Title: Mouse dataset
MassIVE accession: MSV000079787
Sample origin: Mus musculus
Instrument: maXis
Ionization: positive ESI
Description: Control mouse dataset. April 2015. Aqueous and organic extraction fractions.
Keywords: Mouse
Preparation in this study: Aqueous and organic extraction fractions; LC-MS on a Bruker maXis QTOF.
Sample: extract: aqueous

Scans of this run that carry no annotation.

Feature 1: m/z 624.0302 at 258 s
• 331.952; 20
• 393.971; 30
• 455.987; 22
• 475.993; 29
• 477.989; 50
• 540.004; 116
• 558.016; 45
• 622.028; 999
• 624.032; 29

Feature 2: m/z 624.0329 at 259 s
• 393.969; 26
• 455.987; 34
• 475.993; 24
• 477.988; 46
• 540.004; 113
• 558.014; 39
• 622.028; 999
• 624.031; 30

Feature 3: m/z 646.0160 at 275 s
• 132.100; 126
• 136.078; 156
• 205.160; 148
• 296.193; 120
• 318.886; 122
• 371.248; 124
• 434.797; 133
• 443.161; 137
• 462.797; 127
• 489.048; 145
• 496.980; 131
• 561.129; 146
• 631.273; 152
• 644.007; 999

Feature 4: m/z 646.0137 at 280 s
• 104.049; 145
• 189.088; 154
• 268.137; 143
• 301.196; 143
• 354.950; 143
• 392.244; 152
• 450.333; 157
• 476.694; 147
• 545.173; 145
• 547.103; 147
• 583.683; 166
• 613.761; 157
• 619.156; 166
• 644.005; 999

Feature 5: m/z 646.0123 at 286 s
• 110.067; 130
• 142.116; 126
• 159.086; 139
• 310.996; 126
• 393.897; 135
• 397.881; 126
• 472.182; 130
• 485.277; 128
• 502.029; 132
• 522.305; 124
• 582.001; 122
• 587.261; 128
• 595.848; 158
• 644.005; 999

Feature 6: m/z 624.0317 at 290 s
• 393.969; 25
• 413.976; 21
• 455.987; 25
• 475.994; 35
• 477.987; 45
• 540.004; 130
• 541.011; 20
• 558.014; 42
• 622.029; 999
• 624.029; 30

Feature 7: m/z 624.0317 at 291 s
• 393.968; 30
• 415.971; 23
• 455.984; 24
• 475.993; 33
• 477.988; 44
• 540.004; 112
• 558.015; 41
• 622.028; 999
• 624.030; 23

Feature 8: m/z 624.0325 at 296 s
• 393.971; 40
• 413.977; 28
• 415.971; 22
• 455.989; 29
• 475.992; 28
• 477.988; 53
• 540.005; 129
• 558.016; 45
• 622.029; 999
• 624.032; 24

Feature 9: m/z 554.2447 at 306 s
• 127.052; 84
• 129.066; 89
• 129.103; 147
• 298.178; 85
• 379.911; 96
• 421.958; 106
• 429.241; 90
• 478.965; 88
• 498.255; 98
• 502.216; 94
• 518.219; 186
• 536.229; 234
• 537.244; 134
• 554.245; 999

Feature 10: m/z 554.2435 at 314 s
• 129.104; 85
• 208.958; 60
• 216.923; 66
• 224.955; 64
• 244.128; 57
• 279.987; 65
• 381.791; 59
• 392.185; 61
• 426.150; 61
• 518.227; 101
• 536.232; 335
• 537.238; 59
• 538.248; 81
• 554.245; 999

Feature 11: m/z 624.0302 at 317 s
• 393.970; 24
• 455.987; 27
• 475.993; 29
• 477.988; 57
• 540.006; 115
• 541.004; 24
• 558.015; 44
• 622.029; 999
• 624.032; 31

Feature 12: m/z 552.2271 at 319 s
• 120.077; 196
• 132.077; 123
• 149.016; 136
• 158.097; 127
• 226.114; 131
• 262.132; 127
• 368.195; 125
• 423.320; 133
• 447.226; 136
• 470.000; 164
• 470.031; 135
• 536.241; 133
• 537.261; 144
• 552.229; 999

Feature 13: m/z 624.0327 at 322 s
• 331.954; 22
• 393.970; 32
• 415.970; 26
• 455.987; 26
• 475.993; 34
• 477.988; 47
• 540.006; 120
• 558.015; 41
• 622.028; 999
• 624.030; 25

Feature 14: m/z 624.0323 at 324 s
• 393.969; 28
• 455.986; 28
• 475.991; 29
• 477.989; 43
• 540.005; 109
• 558.015; 35
• 622.029; 999
• 624.031; 31

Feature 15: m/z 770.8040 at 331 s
• 120.081; 447
• 129.101; 999
• 149.072; 691
• 186.119; 498
• 187.142; 470
• 197.133; 521
• 233.164; 521
• 242.153; 413
• 244.090; 462
• 260.106; 696
• 304.105; 498
• 604.395; 544
• 604.891; 408
• 668.902; 619

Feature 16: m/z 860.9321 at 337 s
• 102.056; 248
• 120.078; 381
• 129.100; 999
• 130.064; 404
• 159.091; 464
• 172.072; 273
• 188.070; 248
• 213.156; 235
• 233.091; 329
• 275.209; 298
• 373.218; 216
• 379.201; 246
• 549.270; 212
• 745.363; 273

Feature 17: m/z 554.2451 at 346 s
• 175.117; 82
• 193.147; 60
• 338.406; 48
• 352.177; 50
• 403.794; 49
• 408.060; 51
• 440.463; 48
• 500.221; 83
• 517.522; 54
• 518.220; 62
• 519.223; 92
• 536.227; 189
• 537.334; 50
• 554.243; 999

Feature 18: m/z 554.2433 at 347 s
• 172.949; 20
• 184.073; 22
• 415.032; 18
• 500.218; 58
• 501.226; 19
• 503.226; 18
• 518.229; 85
• 519.233; 43
• 520.204; 21
• 536.163; 23
• 536.234; 166
• 537.235; 65
• 538.233; 51
• 554.244; 999

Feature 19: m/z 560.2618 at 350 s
• 293.213; 85
• 337.254; 127
• 361.126; 109
• 439.759; 70
• 452.329; 76
• 500.215; 79
• 504.218; 132
• 506.224; 171
• 524.233; 93
• 525.229; 128
• 526.241; 75
• 554.220; 106
• 558.237; 152
• 560.263; 999

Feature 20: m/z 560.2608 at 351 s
• 212.105; 134
• 230.985; 118
• 310.950; 147
• 392.224; 118
• 399.085; 120
• 418.051; 124
• 423.091; 124
• 451.394; 124
• 506.232; 290
• 507.243; 132
• 509.962; 143
• 524.230; 239
• 558.244; 357
• 560.262; 999

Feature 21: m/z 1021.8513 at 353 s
• 120.079; 343
• 129.102; 999
• 174.059; 562
• 215.138; 505
• 216.098; 563
• 234.123; 596
• 288.097; 704
• 342.127; 450
• 717.427; 560
• 773.963; 357
• 824.497; 578
• 824.999; 756
• 825.488; 590
• 941.053; 395

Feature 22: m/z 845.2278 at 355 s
• 120.079; 472
• 129.102; 999
• 174.059; 381
• 187.142; 355
• 215.135; 414
• 234.123; 356
• 245.126; 349
• 288.102; 424
• 342.128; 542
• 717.431; 574
• 717.930; 353
• 774.478; 320
• 824.496; 367
• 824.997; 430

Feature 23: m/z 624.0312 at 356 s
• 393.970; 22
• 455.985; 23
• 475.996; 29
• 477.989; 57
• 540.005; 125
• 558.015; 51
• 622.028; 999
• 624.036; 30

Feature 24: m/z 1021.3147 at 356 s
• 129.101; 800
• 174.057; 650
• 187.142; 380
• 216.099; 418
• 234.123; 406
• 288.100; 999
• 455.213; 378
• 717.434; 662
• 717.934; 469
• 773.983; 418
• 774.464; 369
• 824.493; 808
• 824.997; 715
• 890.523; 386

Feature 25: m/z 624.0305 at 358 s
• 393.969; 21
• 475.993; 30
• 477.988; 44
• 540.006; 110
• 558.016; 42
• 622.029; 999
• 624.031; 22

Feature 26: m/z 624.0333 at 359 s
• 331.954; 21
• 393.971; 37
• 415.972; 23
• 455.987; 27
• 475.993; 32
• 477.991; 50
• 540.005; 125
• 558.014; 35
• 622.029; 999
• 624.031; 25

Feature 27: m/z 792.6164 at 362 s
• 120.080; 855
• 129.101; 999
• 130.066; 357
• 146.064; 325
• 159.089; 426
• 187.145; 507
• 197.131; 352
• 215.137; 323
• 237.122; 292
• 342.126; 326
• 348.167; 278
• 455.216; 397
• 661.385; 296
• 717.439; 334

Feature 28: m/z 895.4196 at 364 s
• 120.079; 999
• 129.102; 996
• 186.124; 311
• 187.143; 553
• 197.126; 496
• 201.120; 391
• 216.097; 382
• 242.149; 313
• 244.138; 348
• 288.099; 308
• 295.137; 327
• 717.427; 316
• 824.492; 311
• 825.483; 338

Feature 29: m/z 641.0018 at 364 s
• 137.073; 465
• 223.152; 420
• 226.153; 516
• 308.090; 452
• 404.198; 414
• 438.227; 560
• 460.791; 426
• 470.488; 426
• 473.272; 414
• 571.449; 496
• 582.028; 420
• 585.271; 445
• 602.012; 999
• 621.853; 458

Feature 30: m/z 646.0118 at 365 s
• 120.080; 175
• 129.102; 180
• 188.102; 120
• 204.086; 110
• 326.889; 131
• 341.235; 110
• 368.153; 110
• 378.911; 110
• 506.426; 113
• 506.570; 110
• 523.251; 110
• 554.895; 116
• 602.017; 108
• 644.006; 999
